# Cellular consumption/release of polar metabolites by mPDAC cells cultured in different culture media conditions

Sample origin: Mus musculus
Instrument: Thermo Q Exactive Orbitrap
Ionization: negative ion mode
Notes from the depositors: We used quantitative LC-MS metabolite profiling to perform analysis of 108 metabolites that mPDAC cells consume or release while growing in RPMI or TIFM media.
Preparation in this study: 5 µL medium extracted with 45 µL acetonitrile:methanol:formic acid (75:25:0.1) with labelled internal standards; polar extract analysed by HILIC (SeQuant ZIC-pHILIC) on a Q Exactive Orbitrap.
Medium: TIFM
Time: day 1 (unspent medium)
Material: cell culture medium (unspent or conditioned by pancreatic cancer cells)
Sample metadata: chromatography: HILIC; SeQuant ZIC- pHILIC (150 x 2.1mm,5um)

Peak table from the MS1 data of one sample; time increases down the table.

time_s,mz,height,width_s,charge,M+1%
7,194.898,2.1e4,16,-,-
9,99.926,2.0e4,7,-,-
21,76.971,1.2e5,10,-,-
21,94.978,4.0e4,16,-,-
23,96.978,1.3e5,17,-,-
25,159.492,3.1e4,11,-,-
26,423.969,2.5e4,9,-,-
30,637.950,2.8e4,28,-,-
36,141.925,3.4e4,18,-,-
43,423.962,2.8e4,9,-,-
44,159.491,2.5e4,12,-,-
52,523.371,2.0e4,10,-,-
53,140.073,2.0e4,13,-,-
55,94.979,2.8e4,12,-,-
58,334.962,2.1e4,9,-,-
60,115.005,3.7e4,23,-,-
60,159.488,3.1e4,22,-,-
61,93.010,2.1e4,11,-,-
68,553.742,1.9e4,6,-,-
69,423.958,2.5e4,5,-,-
71,159.491,2.9e4,7,-,-
71,115.005,2.6e4,9,-,-
74,116.026,2.2e4,58,-,-
76,423.940,4.0e4,12,-,-
79,94.978,4.1e4,36,-,-
80,76.971,1.3e5,22,-,-
81,753.662,2.2e4,19,-,-
82,485.137,2.2e4,57,-,-
83,160.951,2.1e4,15,-,-
85,159.484,3.4e4,16,-,-
88,94.985,3.7e4,27,-,-
88,105.937,3.6e4,94,-,-
88,133.925,2.4e4,22,-,-
89,159.486,2.8e4,6,-,-
92,99.021,2.2e4,15,-,-
93,76.971,1.2e5,12,-,-
93,104.004,2.4e4,22,-,-
94,252.886,6.0e4,95,-,-
94,411.093,4.0e4,81,-,-
94,94.993,1.9e4,7,-,-
